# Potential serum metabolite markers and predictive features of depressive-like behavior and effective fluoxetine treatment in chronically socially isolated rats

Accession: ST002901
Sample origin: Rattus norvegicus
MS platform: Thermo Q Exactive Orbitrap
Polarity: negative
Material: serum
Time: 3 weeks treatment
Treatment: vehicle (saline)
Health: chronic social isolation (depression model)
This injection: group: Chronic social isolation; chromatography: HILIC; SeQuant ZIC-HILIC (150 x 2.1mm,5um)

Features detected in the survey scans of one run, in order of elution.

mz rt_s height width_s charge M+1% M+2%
188.9339 524 2.3e4 33 - - -
240.9791 524 2.0e4 20 - - -
309.1191 524 1.9e4 20 - - -
194.9249 524 1.6e4 63 - - -
110.0261 524 1.3e4 26 - - -
855.6603 527 4.1e5 13 1 49 -
300.0393 527 3.4e5 23 - - -
89.0222 527 3.4e5 112 - - -
851.6279 527 1.2e5 10 - - -
178.8812 527 7.7e4 26 - - -
155.8753 527 5.6e4 33 - - -
89.0334 527 5.5e4 53 - - -
430.1729 527 5.4e4 10 - - -
89.0312 527 5.3e4 49 - - -
180.8795 527 3.9e4 29 - - -
294.1790 527 3.4e4 36 - - -
102.9498 527 2.9e4 30 - - -
890.5404 527 2.6e4 16 - - -
125.0256 527 2.3e4 39 - - -
118.0523 527 2.3e4 56 - - -
194.0828 527 2.1e4 36 - - -
94.0054 527 1.9e4 26 - - -
137.1056 531 1.9e5 17 - - -
361.1066 531 1.8e5 10 - - -
266.0881 531 8.9e4 13 - - -
190.1093 531 8.6e4 13 - - -
198.1142 531 7.8e4 13 - - -
845.6757 531 6.8e4 20 1 54 -
283.0347 531 6.5e4 13 - - -
182.9975 531 6.2e4 20 - - -
230.0121 531 6.0e4 20 - - -
175.0367 531 5.8e4 13 - - -
274.0220 531 4.8e4 13 - - -
132.0314 531 4.0e4 13 - - -
189.9322 531 4.0e4 26 - - -
186.0229 531 3.7e4 20 - - -
278.0176 531 2.7e4 20 - - -
233.1550 531 2.5e4 80 - - -
71.0139 534 4.2e5 26 - - -
775.5979 534 2.5e5 13 - - -
773.5815 534 1.7e5 13 1 50 -
831.6597 534 1.4e5 16 1 56 -
239.1039 534 6.5e4 23 - - -
235.9263 534 2.4e4 43 - - -
733.5509 537 4.5e5 13 - - -
381.1877 537 1.8e5 10 - - -
143.0720 537 4.1e4 46 - - -
301.0425 537 3.3e4 10 - - -
131.0474 537 1.5e4 13 - - -
748.4256 541 2.4e5 13 - - -
130.9312 541 3.7e4 83 - - -
91.0317 541 3.5e4 66 - - -
113.0007 541 2.5e4 43 - - -
632.3577 544 2.9e5 10 - - -
63.1524 544 2.3e5 10 - - -
283.2638 544 1.6e5 13 - - -
612.3877 547 3.7e5 13 - - -
266.0881 547 1.8e5 10 - - -
62.8169 550 4.0e5 13 - - -
608.3573 550 3.5e5 13 - - -
60.0377 550 3.0e5 13 - - -
552.3311 550 2.6e5 13 - - -
562.3160 550 2.2e5 16 1 28 -
494.3260 550 1.5e5 16 - - -
62.9285 550 1.2e5 13 - - -
744.3941 550 1.1e5 13 - - -
255.2328 554 2.8e5 20 - - -
135.0860 554 2.6e5 13 - - -
720.3940 554 2.2e5 16 1 29 -
256.2360 554 8.8e4 10 - - -
152.9874 554 3.6e4 26 - - -
166.0153 554 2.9e4 49 - - -
185.1189 554 2.3e4 66 - - -
544.3174 557 3.7e5 13 1 33 34
466.2934 557 2.9e5 17 - - -
478.2936 557 2.3e5 13 - - -
145.0153 557 9.7e4 36 - - -
116.0730 557 3.8e4 53 - - -
92.9755 557 3.2e4 49 - - -
604.3255 560 3.6e5 13 1 28 -
596.2931 560 2.6e5 10 - - -
378.2414 560 2.1e5 36 - - -
734.3646 560 9.1e4 16 - - -
92.0076 560 4.2e4 62 - - -
127.8715 564 3.3e5 13 - - -
497.0755 564 2.4e5 13 - - -
205.8403 564 2.3e5 23 - - -
207.8376 564 2.2e5 26 - - -
313.0564 564 1.9e5 13 - - -
203.7996 564 1.7e5 26 - - -
380.2573 564 7.3e4 36 - - -
570.2966 567 3.2e5 13 - - -
285.0615 567 1.4e5 13 - - -
303.9207 570 4.6e5 16 - - -
341.8944 570 4.2e5 16 - - -
305.9179 570 3.8e5 16 - - -
215.0135 570 3.8e5 16 - - -
321.0387 570 3.4e5 13 - - -
376.0391 570 3.1e5 13 - - -
215.0673 570 2.9e5 19 - - -
